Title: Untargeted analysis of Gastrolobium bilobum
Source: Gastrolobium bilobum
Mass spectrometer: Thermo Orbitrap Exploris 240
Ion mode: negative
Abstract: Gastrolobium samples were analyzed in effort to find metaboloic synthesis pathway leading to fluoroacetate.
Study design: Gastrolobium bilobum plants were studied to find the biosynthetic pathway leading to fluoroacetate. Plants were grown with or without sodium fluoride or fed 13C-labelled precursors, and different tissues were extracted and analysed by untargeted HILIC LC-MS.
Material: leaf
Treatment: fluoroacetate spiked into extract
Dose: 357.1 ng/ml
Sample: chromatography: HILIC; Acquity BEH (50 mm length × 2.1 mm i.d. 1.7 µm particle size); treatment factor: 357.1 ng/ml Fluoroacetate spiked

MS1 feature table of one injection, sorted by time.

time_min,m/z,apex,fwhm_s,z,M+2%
0.29,257.027,4.4e4,1,-,-
0.29,144.923,5.4e5,1,-,-
0.29,235.057,1.1e5,1,-,-
0.30,180.900,1.3e5,8,-,-
0.30,57.976,5.1e4,7,-,-
0.30,346.114,5.8e4,1,-,-
0.30,326.903,5.8e4,7,-,-
0.30,329.124,4.5e4,2,-,-
0.30,71.014,1.3e5,2,-,-
0.30,199.981,1.0e5,2,-,-
0.30,237.077,6.4e4,1,-,-
0.30,197.963,1.6e5,7,-,-
0.30,249.942,5.6e4,5,-,-
0.31,116.929,2.3e5,8,-,-
0.31,98.939,7.7e4,3,-,-
0.31,194.924,5.4e4,6,-,-
0.31,213.879,1.3e5,4,-,-
0.31,169.834,1.2e5,7,-,-
0.31,287.023,1.1e5,2,-,-
0.31,115.921,9.3e4,2,-,-
0.31,136.892,7.1e4,3,-,-
0.31,273.891,5.7e4,4,-,-
0.31,247.960,5.0e4,2,-,-
0.31,174.926,4.8e4,5,-,-
0.31,134.895,1.9e5,3,-,-
0.31,101.934,1.6e5,4,-,-
0.31,394.056,1.2e5,1,-,-
0.31,173.926,4.0e5,45,-,-
0.31,188.101,1.6e5,1,-,-
0.31,194.906,1.4e5,3,-,-
0.31,343.213,1.1e5,3,-,-
0.31,99.926,8.3e4,4,-,-
0.31,142.929,8.3e4,4,-,-
0.31,215.877,6.8e4,1,-,-
0.32,301.091,7.6e4,1,-,-
0.32,262.085,7.1e4,1,-,-
0.32,349.867,6.5e4,8,-,-
0.32,315.833,6.0e4,4,-,-
0.32,340.101,5.8e4,1,-,-
0.32,335.891,5.8e4,6,-,-
0.32,250.093,5.6e4,3,-,-
0.32,223.909,5.2e4,2,-,-
0.32,452.214,5.2e4,1,-,-
0.32,289.104,3.8e5,1,1,-
0.32,145.924,2.1e5,3,1,-
0.32,129.936,1.9e5,7,-,-
0.32,233.936,9.2e4,7,-,-
0.32,272.114,5.1e4,1,-,-
0.32,155.866,4.9e4,2,-,-
0.32,171.947,8.8e4,4,-,-
0.32,184.061,8.0e4,4,-,-
0.32,256.041,4.7e4,3,-,-
0.32,236.041,9.0e4,1,-,-
0.32,207.051,5.8e4,2,-,-
0.32,101.941,5.1e4,4,-,-
0.32,171.012,4.7e4,2,-,-
0.32,182.897,4.6e4,8,-,-
0.33,219.051,2.4e5,1,-,-
0.33,299.919,1.1e5,7,-,-
0.33,209.022,7.1e4,1,-,-
0.33,227.033,7.7e4,1,-,-
0.33,237.062,1.2e5,2,-,-
0.33,254.052,8.3e4,4,-,-
0.33,118.924,6.9e4,3,-,-
0.33,233.930,1.6e5,8,-,-
0.33,128.960,1.4e5,9,-,-
0.33,196.010,1.2e5,1,-,-
0.33,168.990,8.8e4,2,-,-
0.34,232.931,5.7e5,7,-,-
0.34,289.072,2.0e5,2,-,-
0.34,247.007,1.3e5,1,-,-
0.34,137.036,1.1e5,3,-,-
0.34,171.832,7.3e4,5,-,-
0.34,287.002,6.4e4,6,-,-
0.34,177.903,5.6e4,5,-,-
0.34,236.953,5.6e4,3,-,-
0.34,293.176,5.0e4,7,-,-
0.34,273.007,5.0e4,3,-,-
0.34,382.135,4.9e4,1,-,-
0.34,297.004,4.5e4,1,-,-
0.34,129.976,9.9e4,4,-,-
0.34,174.085,6.8e4,2,-,-
0.34,325.049,4.8e4,2,-,-
0.34,157.051,2.6e5,3,-,-
0.34,117.056,9.8e4,1,-,-
0.34,258.991,8.2e4,2,-,-
0.34,244.044,6.7e4,2,-,-
0.34,339.200,5.8e4,4,-,-
0.34,311.169,2.1e5,3,1,-
0.34,325.184,1.6e5,3,-,-
0.34,335.077,9.2e4,2,-,-
0.34,181.014,6.9e4,1,-,-
0.35,326.109,5.4e5,1,1,-
0.35,273.060,4.5e4,2,-,-
0.35,309.119,4.0e5,1,1,-
0.35,299.090,1.6e5,1,1,-
0.35,377.106,1.1e5,1,-,-
0.35,352.067,1.1e5,2,-,-
0.35,164.035,8.6e4,1,-,-
0.35,297.153,9.1e4,3,-,-
0.35,228.994,3.7e5,9,-,-
0.35,268.031,8.4e4,2,-,-
0.35,176.064,8.2e4,3,-,-
0.36,97.066,6.0e4,1,-,-
0.36,241.012,4.7e4,2,-,-
0.36,432.187,3.3e5,2,1,-
0.36,390.870,8.6e4,8,-,-
0.36,405.169,6.2e4,2,-,-
0.36,447.093,3.7e5,2,1,-
0.36,415.198,2.7e5,2,1,-
0.36,510.089,1.2e5,2,1,-
0.36,362.073,7.8e4,1,-,-
0.36,87.009,6.8e4,4,-,-
0.36,285.909,4.8e4,7,-,-
0.37,314.013,5.5e4,5,-,-
0.37,167.837,9.5e4,5,-,-
0.37,143.035,6.1e4,1,-,-
0.37,71.014,3.1e5,2,-,-
0.37,424.136,1.3e5,2,1,-
0.37,502.157,1.1e5,1,1,-
0.38,100.934,5.7e5,1,-,-
0.38,166.051,2.3e5,5,-,-
0.38,439.161,1.1e5,2,-,-
0.38,193.035,1.0e5,2,-,-
0.38,531.245,6.8e4,1,-,-
0.38,82.972,4.9e4,8,-,-
0.38,82.954,4.5e4,2,-,-
0.38,421.164,1.8e5,2,-,-
0.38,469.171,8.9e4,2,-,-
0.38,183.006,6.3e4,1,-,-
0.38,532.167,6.1e4,1,-,-
0.38,423.161,5.6e4,2,-,-
0.38,499.180,1.6e5,2,1,-
0.38,407.184,1.6e5,2,1,36
0.38,101.061,1.1e5,2,-,-
0.38,230.028,1.1e5,3,-,-
0.38,210.026,9.1e4,4,-,-
0.38,346.078,6.9e4,2,-,-
0.38,119.947,6.2e4,5,-,-
0.38,213.038,5.8e4,2,-,-
0.38,157.872,5.5e4,4,-,-
0.39,146.939,4.6e5,4,-,-
0.39,132.868,2.6e5,4,-,-
0.39,517.265,5.7e4,1,-,-
0.39,329.088,4.6e4,1,-,-
0.39,485.201,1.6e5,1,1,-
0.39,261.023,8.6e4,2,-,-
0.39,422.167,5.9e4,2,-,-
0.39,501.197,5.2e4,2,-,-
0.39,129.976,1.0e5,4,-,-
0.39,136.863,9.3e4,4,-,-
0.39,244.976,9.1e4,2,-,-
0.39,155.874,8.9e4,5,-,-
0.39,471.148,5.1e4,1,-,-
0.40,129.019,7.5e4,2,-,-
0.40,187.061,6.2e4,3,-,-
0.40,215.093,5.3e4,2,-,-
0.40,396.151,5.3e4,2,-,-
0.40,289.104,5.0e4,2,-,-
0.40,403.161,2.1e5,1,1,-
0.40,185.866,1.1e5,4,-,-
0.40,175.981,8.7e4,4,-,-
0.40,199.981,7.2e4,2,-,-
0.40,420.151,5.2e5,1,1,-
0.40,275.906,9.5e4,4,-,-
0.40,393.132,5.6e4,1,-,-
0.40,132.868,2.1e5,1,-,-
0.40,346.114,1.6e5,1,-,-
0.40,141.868,8.2e4,4,-,-
0.40,363.105,7.0e4,1,-,-
0.40,171.066,6.4e4,1,-,-
0.41,319.166,6.7e4,2,-,-
0.41,143.865,5.4e4,3,-,-
0.41,173.046,4.6e4,2,-,-
0.41,207.919,3.3e5,18,-,-
0.41,363.120,2.4e5,4,-,-
0.41,249.153,8.1e4,1,-,-
0.41,196.010,5.9e4,1,-,-
0.41,227.060,5.1e4,1,-,-
0.41,255.822,5.4e5,1,-,-
0.41,257.819,5.0e5,1,-,-
0.41,168.887,2.0e5,6,-,-
0.41,297.869,1.3e5,1,-,-
0.41,196.853,1.1e5,1,-,-
0.41,188.895,9.3e4,2,-,-
0.41,377.182,8.8e4,1,-,-
0.41,212.885,3.3e5,7,-,-
0.41,197.808,1.9e5,1,-,-
0.41,259.816,1.8e5,1,-,-
0.41,299.866,1.5e5,1,-,-
0.41,199.805,9.3e4,1,-,-
0.41,366.857,8.1e4,2,-,-
0.41,301.863,5.6e4,1,-,-
0.42,213.883,1.8e5,3,-,-
0.42,263.890,1.5e5,7,-,-
0.42,287.088,1.5e5,1,-,-
0.42,383.847,9.7e4,1,-,-
0.42,170.884,6.1e4,1,-,-
0.42,488.177,5.9e4,2,-,-
0.42,186.898,2.9e5,5,-,-
0.42,231.037,2.3e5,1,-,-
0.42,168.041,2.2e5,1,-,-
0.42,292.896,1.1e5,2,-,-
0.42,163.040,9.2e4,2,-,-
0.42,226.824,7.5e4,1,-,-
0.42,324.961,5.2e4,1,-,-
0.42,155.866,4.6e4,1,-,-
0.42,304.078,5.3e5,2,1,-
0.42,222.830,1.8e5,4,-,-
0.42,382.162,1.3e5,2,-,-
0.42,91.011,5.5e4,2,-,-
0.42,426.115,3.8e5,2,1,-
0.42,282.841,2.3e5,6,-,-
0.42,208.032,8.6e4,1,-,-
0.42,194.989,4.8e4,5,-,-
0.43,220.927,6.1e4,1,-,-
0.43,234.856,5.2e4,1,-,-
0.43,276.868,2.6e5,5,-,-
0.43,159.887,1.3e5,6,-,-
0.43,243.916,1.0e5,1,-,-
0.43,283.989,6.1e4,2,-,-
0.43,249.997,4.7e4,1,-,-
0.43,265.912,5.8e5,5,-,-
0.43,251.846,2.1e5,6,-,-
0.43,332.895,1.4e5,6,1,-
0.43,93.021,1.1e5,3,-,-
0.43,382.840,1.1e5,5,-,-
0.43,316.921,1.1e5,6,-,-
0.43,204.932,1.0e5,6,-,-
0.43,224.871,9.8e4,5,-,-
0.43,164.938,9.7e4,2,-,-
0.43,197.906,7.8e4,5,-,-
0.43,188.904,7.1e4,5,-,-
0.43,249.849,3.0e5,6,-,-
0.43,303.887,1.8e5,2,-,-
0.43,273.883,1.7e5,6,-,-
0.43,405.037,1.1e5,3,-,-
0.43,268.015,6.0e4,2,-,-
0.43,247.918,2.8e5,6,-,-
0.43,249.892,2.7e5,6,-,-
0.43,259.878,1.8e5,5,-,-
0.43,193.911,1.1e5,2,-,-
0.43,119.908,5.3e4,2,-,-
0.43,121.030,5.3e4,2,-,-
0.44,63.993,2.1e5,3,-,-
0.44,243.883,1.3e5,6,-,-
0.44,278.865,1.1e5,2,-,-
0.44,227.055,1.1e5,4,-,-
0.44,290.070,1.0e5,6,-,-
0.44,246.927,1.0e5,3,-,-
0.44,148.970,8.2e4,6,-,-
0.44,261.875,6.9e4,5,-,-
0.44,60.475,6.9e4,4,-,-
0.44,163.929,6.2e4,5,-,-
0.44,323.953,6.0e4,2,-,-
0.44,103.919,6.0e4,4,-,-
0.44,202.929,4.7e4,4,-,-
0.44,231.943,5.0e5,6,-,-
0.44,286.897,1.9e5,5,-,-
0.44,282.902,1.5e5,4,-,-
0.44,225.870,1.3e5,6,-,-
0.44,438.235,1.2e5,2,-,-
0.44,50.022,1.2e5,1,-,-
0.44,103.921,1.1e5,5,-,-
0.44,62.985,1.1e5,2,-,-
0.44,290.908,8.0e4,3,-,-
0.44,242.907,7.0e4,2,-,-
0.44,433.208,5.3e5,2,1,-
0.44,162.914,1.7e5,5,-,-
0.44,226.824,7.7e4,3,-,-
0.44,378.141,7.0e4,1,-,-
0.44,260.897,6.7e4,5,-,-
0.44,315.930,3.6e5,5,-,-
0.44,194.906,1.7e5,6,-,-
0.44,247.899,1.2e5,6,-,-
0.44,383.847,9.5e4,1,-,-
0.44,246.864,9.1e4,4,-,-
0.44,266.912,8.2e4,5,-,-
0.44,252.916,7.5e4,4,-,-
0.44,174.041,5.4e4,3,-,-
0.44,403.161,4.5e4,2,-,-
0.45,382.136,1.0e5,3,-,-
0.45,211.921,8.5e4,5,-,-
0.45,307.865,5.7e4,1,-,-
0.45,411.119,4.9e4,2,-,-
0.45,288.911,2.1e5,6,-,-
0.45,269.906,7.8e4,6,-,-
0.45,191.020,7.4e4,2,-,-
0.45,258.902,6.3e4,4,-,-
0.45,168.989,5.1e4,4,-,-
0.45,281.879,4.8e4,2,-,-
0.45,417.873,4.5e4,1,-,-
0.45,304.087,4.8e5,6,-,-
0.45,311.857,2.4e5,5,-,-
0.45,263.016,1.9e5,8,-,-
0.45,249.922,1.6e5,6,-,-
0.45,237.886,1.3e5,3,-,-
0.45,180.919,5.0e4,2,-,-
0.45,226.909,2.2e5,6,-,-
0.45,98.939,6.6e4,1,-,-
0.45,206.910,6.0e4,3,-,-
0.45,217.878,5.4e4,1,-,-
0.45,286.835,4.8e4,4,-,-
0.46,396.151,4.1e5,2,-,-
0.46,246.895,2.6e5,6,-,-
0.46,284.838,1.7e5,6,-,-
0.46,184.032,9.5e4,4,-,-
0.46,228.905,9.4e4,6,-,-
0.46,365.849,7.1e4,5,-,-
0.46,177.908,5.7e4,5,-,-
0.46,136.892,1.3e5,6,-,-
0.46,163.897,1.1e5,7,-,-
0.46,155.866,5.7e4,2,-,-
0.46,379.161,1.1e5,2,-,-
0.46,243.916,9.5e4,2,-,-
0.46,233.879,7.5e4,5,-,-
0.46,187.061,7.1e4,4,-,-
0.46,369.872,5.6e4,3,-,-
0.47,368.966,1.0e5,6,-,-
0.47,326.110,9.4e4,2,-,-
0.47,122.894,6.8e4,2,-,-
0.47,175.981,5.1e4,2,-,-
0.47,245.878,4.8e4,2,-,-
0.47,149.914,1.8e5,6,-,-
0.47,321.167,6.8e4,1,-,-
0.47,234.856,5.9e4,2,-,-
0.47,389.064,1.7e5,6,-,-
0.47,115.921,9.7e4,14,-,-
0.47,119.908,6.9e4,5,-,-
0.47,319.889,1.2e5,3,-,-
0.47,425.135,7.9e4,4,-,-
0.47,387.843,6.8e4,3,-,-
0.47,333.899,6.5e4,3,-,-
0.48,237.036,6.5e4,6,-,-
0.48,392.156,1.1e5,2,-,-
0.48,243.886,8.7e4,5,-,-
0.48,220.927,6.0e4,2,-,-
0.48,402.838,4.8e4,5,-,-
0.48,63.993,1.9e5,2,-,-
0.48,186.906,1.1e5,3,-,-
0.48,232.859,9.9e4,6,-,-
0.48,248.885,4.6e4,1,-,-
0.48,200.020,4.6e4,1,-,-
0.48,480.245,1.4e5,2,-,-
0.48,334.884,7.5e4,5,-,-
0.48,191.056,7.1e4,4,-,-
0.48,201.077,5.7e4,1,-,-
0.48,202.929,4.8e4,1,-,-
0.49,432.196,2.1e5,2,-,-
0.49,385.848,1.4e5,6,-,-
0.49,159.919,8.3e4,5,-,-
0.49,310.860,7.2e4,1,-,-
0.49,474.041,6.0e4,3,-,-
0.49,242.907,5.6e4,2,-,-
0.49,290.908,8.3e4,2,-,-
0.49,204.085,7.3e4,5,-,-
0.49,209.949,7.1e4,5,-,-
0.49,60.475,6.0e4,2,-,-
0.49,165.895,5.9e4,2,-,-
0.49,564.089,5.6e4,1,-,-
0.49,135.895,5.4e4,2,-,-
0.49,161.918,5.0e4,1,-,-
0.49,278.068,1.1e5,2,-,-
0.49,103.921,8.6e4,1,-,-
0.49,234.856,6.8e4,1,-,-
0.49,182.919,5.8e4,2,-,-
0.49,50.022,1.4e5,1,-,-
0.49,227.061,7.8e4,4,-,-
0.49,236.953,5.0e4,3,-,-
0.49,206.910,4.8e4,1,-,-
0.50,169.021,1.3e5,5,-,-
0.50,222.874,1.1e5,5,-,-
0.50,66.010,1.0e5,4,-,-
0.50,352.992,9.1e4,6,-,-
0.50,243.916,8.3e4,1,-,-
0.50,375.166,7.2e4,1,-,-
0.50,319.078,6.1e4,2,-,-
0.50,134.895,4.1e5,6,-,-
0.50,304.077,1.3e5,2,-,-
0.50,256.083,1.5e5,3,-,-
0.50,394.172,1.1e5,2,-,-
0.50,227.056,1.1e5,2,-,-
0.50,442.110,8.2e4,2,-,-
0.50,355.821,6.0e4,2,-,-
0.50,294.897,4.9e4,3,-,-
0.50,180.919,4.8e4,2,-,-
0.50,223.872,5.0e5,6,-,-
0.50,287.089,5.2e4,2,-,-
0.51,201.906,8.0e4,7,-,-
0.51,197.852,7.6e4,7,-,-
0.51,225.978,6.2e4,1,-,-
0.51,224.827,1.9e5,2,-,-
0.51,99.926,7.1e4,26,-,-
0.51,190.843,6.9e4,5,-,-
0.51,222.913,6.6e4,3,-,-
0.51,217.879,4.7e4,2,-,-
0.51,80.002,4.4e4,2,-,-
0.51,201.077,7.4e4,3,-,-
0.51,226.824,6.3e4,1,-,-
0.51,170.884,6.1e4,5,-,-
